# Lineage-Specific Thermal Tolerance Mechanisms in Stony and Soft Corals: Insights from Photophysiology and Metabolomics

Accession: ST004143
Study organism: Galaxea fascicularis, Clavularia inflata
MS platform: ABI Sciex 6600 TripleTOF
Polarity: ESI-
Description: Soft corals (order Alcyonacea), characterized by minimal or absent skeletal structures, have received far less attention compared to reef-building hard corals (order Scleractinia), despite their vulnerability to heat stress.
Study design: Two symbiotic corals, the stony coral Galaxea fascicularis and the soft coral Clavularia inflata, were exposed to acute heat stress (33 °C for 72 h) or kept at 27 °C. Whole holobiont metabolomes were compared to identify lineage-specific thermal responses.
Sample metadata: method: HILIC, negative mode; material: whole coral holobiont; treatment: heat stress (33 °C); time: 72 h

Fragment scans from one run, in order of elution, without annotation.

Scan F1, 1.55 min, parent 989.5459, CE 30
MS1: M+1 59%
strong (>30%): 673.343 929.520
medium (5-30%): 397.140 655.321 929.491 929.543 681.336 653.315 731.252 671.320 275.203 273.187 415.139
weak (<5%): 673.377 397.126 929.556 627.311

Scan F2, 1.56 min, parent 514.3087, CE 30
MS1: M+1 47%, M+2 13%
strong (>30%): 278.224 277.219 276.201
medium (5-30%): 275.201 253.090 272.200 334.223 333.207 278.197 253.110
weak (<5%): 334.208 255.102

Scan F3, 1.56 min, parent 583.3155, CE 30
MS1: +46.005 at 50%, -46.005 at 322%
strong (>30%): 287.201 243.222 253.089
medium (5-30%): 253.102 301.217 72.995 61.988

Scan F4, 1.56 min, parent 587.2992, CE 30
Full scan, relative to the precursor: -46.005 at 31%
strong (>30%): 295.047 75.009 551.065 527.256 255.246 253.094 255.227
medium (5-30%): 291.201 61.986

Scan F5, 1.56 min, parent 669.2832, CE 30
strong (>30%): 533.166 609.193 351.067 549.242
medium (5-30%): 609.258 565.202 608.190 533.213 609.291 609.160 333.047 531.169 275.194 157.123 59.015 505.170 156.990 393.012 373.199
weak (<5%): 61.989 291.029 253.081 157.054 549.143

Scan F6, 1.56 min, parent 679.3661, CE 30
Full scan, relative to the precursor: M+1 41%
strong (>30%): 169.087
medium (5-30%): 253.084 253.097 273.190 141.016

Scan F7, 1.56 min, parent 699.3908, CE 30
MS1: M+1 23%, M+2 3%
strong (>30%): 397.133 169.086 415.145 301.223
medium (5-30%): 187.094 496.451 187.026 151.083 179.055 253.090 151.074 305.097 125.101 189.005
weak (<5%): 89.030 57.035 495.443 235.070

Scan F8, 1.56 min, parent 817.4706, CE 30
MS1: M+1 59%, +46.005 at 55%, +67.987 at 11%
strong (>30%): 307.190
medium (5-30%): 785.550 245.194 305.168 743.514
weak (<5%): 307.146 776.583 61.989 305.192 289.184

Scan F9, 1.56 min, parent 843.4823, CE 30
strong (>30%): 333.209 783.610 769.558 783.629
medium (5-30%): 783.650 783.677 769.603 61.990 769.523 331.260 307.190 585.275
weak (<5%): 315.203 169.088

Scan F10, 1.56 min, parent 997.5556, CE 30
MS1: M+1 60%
strong (>30%): 997.554
weak (<5%): 253.099 937.605 61.988 937.568 994.403

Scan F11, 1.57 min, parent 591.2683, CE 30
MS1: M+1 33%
strong (>30%): 275.059
medium (5-30%): 253.090 335.079 355.176 273.186
weak (<5%): 531.141 355.191 229.191 78.918 80.917 531.262 387.233

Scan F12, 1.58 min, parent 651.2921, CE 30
strong (>30%): 275.062 335.084 141.016
medium (5-30%): 531.241 257.050 377.034
weak (<5%): 633.267 59.013 355.183 161.051 317.043 507.137 139.071

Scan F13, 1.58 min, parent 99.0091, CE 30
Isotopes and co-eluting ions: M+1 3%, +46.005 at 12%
strong (>30%): 99.011 41.005 43.019 81.954

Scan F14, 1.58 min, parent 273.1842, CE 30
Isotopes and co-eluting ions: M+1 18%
strong (>30%): 111.018 193.076 84.021
medium (5-30%): 59.014 96.961

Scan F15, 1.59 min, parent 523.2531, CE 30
strong (>30%): 227.202 253.094
medium (5-30%): 287.165 275.199 243.177 269.151
weak (<5%): 463.237 231.216 59.016 365.273 135.115

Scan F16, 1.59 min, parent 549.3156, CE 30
strong (>30%): 253.217
medium (5-30%): 253.095
weak (<5%): 489.297 251.200

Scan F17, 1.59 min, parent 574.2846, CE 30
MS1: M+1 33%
strong (>30%): 61.989
weak (<5%): 277.213 278.217

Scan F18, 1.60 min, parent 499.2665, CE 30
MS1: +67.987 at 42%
strong (>30%): 253.100 319.224 337.177 335.226 263.169

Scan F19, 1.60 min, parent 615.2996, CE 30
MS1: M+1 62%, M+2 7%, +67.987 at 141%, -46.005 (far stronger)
strong (>30%): 275.201 103.004
medium (5-30%): 253.093 555.294
weak (<5%): 404.270 75.007

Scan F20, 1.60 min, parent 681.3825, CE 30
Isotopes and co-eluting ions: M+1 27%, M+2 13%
strong (>30%): 169.086
medium (5-30%): 301.220 377.226 253.089 379.135 275.201 577.250 577.269 255.090
weak (<5%): 171.100 377.256 143.032 125.025 265.152

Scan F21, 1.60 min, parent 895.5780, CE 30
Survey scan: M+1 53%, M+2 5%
strong (>30%): 365.269 383.279
medium (5-30%): 895.569 821.576
weak (<5%): 347.252 366.279 821.626 347.267 385.216

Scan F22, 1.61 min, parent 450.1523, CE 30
strong (>30%): 61.990
medium (5-30%): 178.060 114.936

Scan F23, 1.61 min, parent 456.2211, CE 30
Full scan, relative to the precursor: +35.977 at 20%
strong (>30%): 61.988
medium (5-30%): 339.201 357.200 347.266
weak (<5%): 85.028

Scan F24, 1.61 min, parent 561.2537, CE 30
strong (>30%): 381.274
medium (5-30%): 253.087

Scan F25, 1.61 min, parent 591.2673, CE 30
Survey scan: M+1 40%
strong (>30%): 275.064
medium (5-30%): 335.086 355.188 253.092 531.249 273.183 229.194
weak (<5%): 487.188 78.922

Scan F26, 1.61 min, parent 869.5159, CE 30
strong (>30%): 809.638 795.581 810.640
medium (5-30%): 359.219 809.597 869.521 807.510 809.678 357.205 810.511 795.547 179.059
weak (<5%): 794.614

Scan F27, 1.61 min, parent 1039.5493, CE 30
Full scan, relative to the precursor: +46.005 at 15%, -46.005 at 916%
strong (>30%): 1039.546 979.547 979.517
medium (5-30%): 979.488 721.328
weak (<5%): 695.300 677.334

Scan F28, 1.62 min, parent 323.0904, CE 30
strong (>30%): 161.049 143.031 143.073 178.974 143.105 61.991 59.015 42.001

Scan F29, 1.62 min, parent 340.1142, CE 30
strong (>30%): 54.036 248.983 61.990
medium (5-30%): 98.022 248.969

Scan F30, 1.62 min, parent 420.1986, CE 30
strong (>30%): 348.260 366.276
medium (5-30%): 61.991 359.221
weak (<5%): 98.024

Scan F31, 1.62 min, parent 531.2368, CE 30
strong (>30%): 450.229 351.223 249.188 253.108 450.213 387.247 513.221 503.294
medium (5-30%): 253.090 450.250 351.195

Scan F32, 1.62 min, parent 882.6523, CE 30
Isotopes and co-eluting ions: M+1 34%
strong (>30%): 808.620 822.635 808.647
medium (5-30%): 778.575 750.542
weak (<5%): 808.543

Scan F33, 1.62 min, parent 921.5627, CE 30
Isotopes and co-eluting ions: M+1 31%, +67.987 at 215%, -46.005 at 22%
strong (>30%): 921.556
medium (5-30%): 847.622 808.611
weak (<5%): 829.605 903.560

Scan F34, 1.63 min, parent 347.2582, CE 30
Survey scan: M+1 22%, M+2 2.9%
strong (>30%): 347.256
medium (5-30%): 248.981 123.082 203.034
weak (<5%): 149.098 169.085 231.177 61.989 169.119 168.997 159.084 115.025 111.048 109.066 227.007 155.068 95.048 69.034 176.969 177.094

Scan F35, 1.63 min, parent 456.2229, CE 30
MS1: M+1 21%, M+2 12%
strong (>30%): 339.194 61.990 265.148

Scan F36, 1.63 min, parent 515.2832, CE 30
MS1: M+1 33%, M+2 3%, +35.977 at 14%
strong (>30%): 335.220
medium (5-30%): 317.209 273.218 299.201
weak (<5%): 255.216 279.229

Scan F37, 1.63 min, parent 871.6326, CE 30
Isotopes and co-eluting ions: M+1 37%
strong (>30%): 811.645
medium (5-30%): 871.631 61.989 810.653 810.677
weak (<5%): 359.216 809.586 796.618 797.582 359.228 810.610 709.510

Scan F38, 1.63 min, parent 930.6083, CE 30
strong (>30%): 856.576 750.546
medium (5-30%): 327.231 930.596 397.133
weak (<5%): 811.522 674.345 398.143 673.340 656.352 416.142

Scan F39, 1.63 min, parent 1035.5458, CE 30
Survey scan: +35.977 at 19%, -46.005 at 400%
strong (>30%): 931.555 103.002 855.623 975.572
medium (5-30%): 930.623 655.331 856.589 953.634 751.315 327.231 75.006

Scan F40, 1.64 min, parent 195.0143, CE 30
strong (>30%): 135.999 151.026

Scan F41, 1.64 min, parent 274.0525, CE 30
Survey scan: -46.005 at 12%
strong (>30%): 143.985 59.016 61.988 176.911
medium (5-30%): 61.994 75.010 211.058

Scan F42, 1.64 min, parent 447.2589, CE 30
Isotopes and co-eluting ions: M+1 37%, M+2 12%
strong (>30%): 387.236 447.259 61.989 376.173
medium (5-30%): 327.141 96.965 231.091
weak (<5%): 85.036

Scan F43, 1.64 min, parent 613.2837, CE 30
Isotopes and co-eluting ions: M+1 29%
strong (>30%): 103.004 75.007
medium (5-30%): 555.269
weak (<5%): 555.293 103.040

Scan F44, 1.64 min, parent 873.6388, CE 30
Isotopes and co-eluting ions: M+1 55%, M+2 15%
strong (>30%): 873.641 61.989 813.643
medium (5-30%): 769.576 796.646 791.544 335.221 365.277
weak (<5%): 810.632 799.609 796.608

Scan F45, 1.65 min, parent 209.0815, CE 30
strong (>30%): 124.018
medium (5-30%): 59.014

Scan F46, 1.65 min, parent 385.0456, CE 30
strong (>30%): 349.266 367.277
medium (5-30%): 195.010 347.267 292.997 325.024 97.027 59.017 285.053 241.083 213.010 348.260
weak (<5%): 243.045 61.991 177.125 143.110 143.035 125.031 125.040

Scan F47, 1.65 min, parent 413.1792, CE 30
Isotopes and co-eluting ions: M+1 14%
strong (>30%): 325.210 174.024 59.015 61.989 111.045 169.124 97.029 97.068 333.242
medium (5-30%): 209.084

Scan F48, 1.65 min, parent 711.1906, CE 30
strong (>30%): 609.207 531.181 607.191 531.171 637.415 637.443 563.195 201.148 225.158
medium (5-30%): 531.161 253.098

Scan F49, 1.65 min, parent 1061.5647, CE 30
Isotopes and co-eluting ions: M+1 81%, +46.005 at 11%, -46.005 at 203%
strong (>30%): 1061.576
medium (5-30%): 103.003 957.557 681.355 699.373 655.334
weak (<5%): 818.579 75.010 1001.534 397.127 235.077

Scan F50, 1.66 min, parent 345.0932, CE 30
strong (>30%): 75.010 103.005
medium (5-30%): 269.062 183.106 241.093 139.005 59.014 229.004 210.981 196.974
weak (<5%): 156.976

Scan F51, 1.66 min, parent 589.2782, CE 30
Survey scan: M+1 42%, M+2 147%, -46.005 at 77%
strong (>30%): 103.001 75.008
medium (5-30%): 78.917
